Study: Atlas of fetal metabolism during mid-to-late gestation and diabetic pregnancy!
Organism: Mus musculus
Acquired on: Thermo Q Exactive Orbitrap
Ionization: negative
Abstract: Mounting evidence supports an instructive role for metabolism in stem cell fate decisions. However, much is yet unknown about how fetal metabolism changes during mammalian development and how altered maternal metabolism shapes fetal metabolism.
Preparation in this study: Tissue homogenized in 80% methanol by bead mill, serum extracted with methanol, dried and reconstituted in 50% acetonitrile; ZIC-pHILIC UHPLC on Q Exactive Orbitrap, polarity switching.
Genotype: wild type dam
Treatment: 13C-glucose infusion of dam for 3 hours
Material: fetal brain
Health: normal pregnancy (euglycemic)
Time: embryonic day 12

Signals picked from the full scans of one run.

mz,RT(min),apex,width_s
408.113,3.60,2.9e4,19
379.014,3.60,2.5e4,16
182.949,3.60,1.9e4,80
227.991,3.60,1.8e4,19
120.993,3.60,1.6e4,26
400.090,3.60,1.5e4,26
94.976,3.60,1.2e4,42
385.127,3.65,1.6e5,29
142.049,3.65,1.2e5,51
356.028,3.65,9.6e4,22
79.955,3.65,6.2e4,58
215.127,3.65,4.9e4,70
144.065,3.65,4.0e4,58
377.104,3.65,3.1e4,38
167.016,3.65,2.6e4,38
166.046,3.65,2.3e4,58
210.985,3.65,2.1e4,22
86.023,3.65,1.5e4,67
219.938,3.65,1.2e4,16
104.042,3.70,6.1e4,48
187.998,3.70,6.1e4,35
100.002,3.70,4.2e4,26
175.060,3.70,4.1e4,35
170.019,3.70,3.1e4,38
72.992,3.70,3.0e4,45
124.006,3.70,1.4e4,32
277.930,3.70,1.2e4,42
221.181,3.70,1.2e4,22
164.982,3.70,1.1e4,26
339.981,3.76,1.3e5,42
198.953,3.76,7.8e4,230
298.912,3.76,5.1e4,106
166.040,3.76,4.2e4,29
301.071,3.76,3.8e4,26
181.025,3.76,3.3e4,77
166.024,3.76,2.9e4,32
183.041,3.76,2.6e4,41
320.894,3.76,2.2e4,73
298.104,3.76,2.1e4,58
202.071,3.76,1.9e4,77
275.934,3.76,1.6e4,80
203.102,3.76,1.4e4,35
259.919,3.76,1.2e4,48
182.938,3.81,6.8e4,10
150.021,3.81,6.2e4,42
193.081,3.81,4.6e4,45
147.064,3.81,3.6e4,58
105.045,3.81,3.4e4,32
155.008,3.81,2.6e4,32
379.170,3.81,2.3e4,22
167.033,3.81,1.9e4,35
165.961,3.81,1.8e4,16
400.160,3.81,1.6e4,13
179.010,3.81,1.4e4,19
190.070,3.86,1.1e5,51
139.997,3.86,3.2e4,22
203.031,3.86,2.9e4,35
163.038,3.86,2.1e4,42
341.988,3.86,2.0e4,32
392.136,3.86,1.8e4,29
107.059,3.86,1.5e4,54
280.902,3.86,1.4e4,45
186.964,3.86,1.1e4,51
178.016,3.92,2.1e5,35
82.952,3.92,1.1e5,19
92.029,3.92,1.1e5,22
235.071,3.92,7.5e4,22
184.966,3.92,6.7e4,93
302.063,3.92,4.6e4,13
256.918,3.92,3.9e4,22
216.086,3.92,3.6e4,55
74.023,3.92,2.8e4,38
257.923,3.92,2.1e4,93
96.983,3.92,2.0e4,83
297.916,3.92,1.8e4,54
90.035,3.97,1.1e5,13
199.037,3.97,4.8e4,32
84.950,3.97,4.6e4,19
110.034,3.97,3.0e4,42
248.053,3.97,2.9e4,25
279.066,3.97,2.4e4,26
355.096,3.97,2.4e4,32
89.019,4.02,2.1e5,22
89.028,4.02,1.8e5,29
89.017,4.02,1.7e5,29
338.035,4.02,1.6e5,29
89.017,4.02,1.2e5,26
147.043,4.02,9.2e4,25
122.966,4.02,7.7e4,137
296.099,4.02,6.1e4,35
164.046,4.02,5.2e4,22
164.056,4.02,4.8e4,32
410.085,4.02,4.7e4,22
137.939,4.02,4.0e4,294
351.131,4.02,3.6e4,22
327.022,4.02,3.0e4,13
182.998,4.02,2.9e4,77
375.158,4.02,2.7e4,32
269.102,4.02,2.6e4,67
290.998,4.02,2.5e4,26
211.007,4.02,2.2e4,26
353.114,4.02,1.9e4,19
192.101,4.02,1.4e4,26
188.050,4.08,1.3e5,29
192.064,4.08,1.3e5,29
291.995,4.08,1.2e5,29
115.019,4.08,6.3e4,29
93.034,4.08,5.6e4,26
227.031,4.08,5.4e4,26
408.139,4.08,4.1e4,16
269.978,4.08,4.0e4,26
355.014,4.08,3.7e4,35
366.961,4.08,3.6e4,23
201.056,4.08,3.5e4,26
148.060,4.08,3.2e4,39
334.025,4.08,3.2e4,42
172.060,4.08,3.0e4,58
164.126,4.08,2.9e4,29
167.052,4.08,2.9e4,195
118.029,4.08,2.8e4,36
244.118,4.08,2.2e4,55
178.024,4.08,2.2e4,36
421.166,4.08,1.9e4,106
198.112,4.08,1.8e4,39
208.060,4.08,1.7e4,29
392.030,4.08,1.5e4,93
270.974,4.13,1.3e5,29
258.920,4.13,7.1e4,211
273.984,4.13,6.5e4,29
350.107,4.13,6.3e4,45
166.048,4.13,5.0e4,29
166.956,4.13,3.6e4,42
184.951,4.13,3.2e4,96
164.034,4.13,3.1e4,45
133.030,4.13,3.0e4,32
236.092,4.13,2.9e4,13
110.023,4.13,2.8e4,172
411.107,4.13,2.6e4,45
260.058,4.13,2.6e4,19
103.050,4.13,1.9e4,32
310.027,4.13,1.7e4,16
307.165,4.13,1.3e4,32
288.985,4.18,2.2e5,29
360.070,4.18,2.2e5,36
90.035,4.18,1.5e5,26
90.003,4.18,1.0e5,29
223.038,4.18,9.0e4,29
96.976,4.18,8.5e4,306
91.006,4.18,7.5e4,29
287.988,4.18,7.1e4,29
239.039,4.18,5.0e4,26
174.039,4.18,3.1e4,36
359.123,4.18,3.0e4,45
470.006,4.18,2.3e4,99
330.129,4.18,2.1e4,45
196.007,4.18,1.9e4,16
234.097,4.18,1.7e4,39
410.155,4.18,1.7e4,19
187.108,4.18,1.7e4,23
89.044,4.24,2.0e5,19
89.035,4.24,1.7e5,16
245.077,4.24,1.7e5,33
206.045,4.24,1.2e5,144
92.046,4.24,9.6e4,16
243.061,4.24,4.8e4,32
336.897,4.24,3.8e4,93
411.088,4.24,3.5e4,45
145.012,4.24,3.5e4,29
328.044,4.24,3.3e4,36
210.079,4.24,3.0e4,251
361.149,4.24,2.6e4,61
138.940,4.24,2.5e4,115
112.039,4.24,2.3e4,144
220.145,4.24,2.2e4,274
156.101,4.24,2.0e4,147
94.991,4.24,1.8e4,48
90.049,4.29,1.1e5,16
183.029,4.29,1.0e5,42
217.034,4.29,1.0e5,29
182.897,4.29,8.6e4,20
174.076,4.29,5.2e4,29
154.945,4.29,4.6e4,33
79.955,4.29,4.4e4,20
377.140,4.29,4.4e4,140
219.041,4.29,2.2e4,20
94.048,4.29,2.2e4,20
208.933,4.29,2.0e4,42
154.024,4.29,2.0e4,36
94.954,4.29,1.9e4,87
338.087,4.29,1.7e4,32
135.030,4.35,1.2e5,23
226.082,4.35,1.2e5,32
222.014,4.35,8.5e4,33
116.927,4.35,7.7e4,29
149.054,4.35,6.5e4,29
232.923,4.35,5.6e4,26
343.062,4.35,5.0e4,39
166.060,4.35,3.5e4,74
229.092,4.35,3.4e4,29
106.942,4.35,3.3e4,51
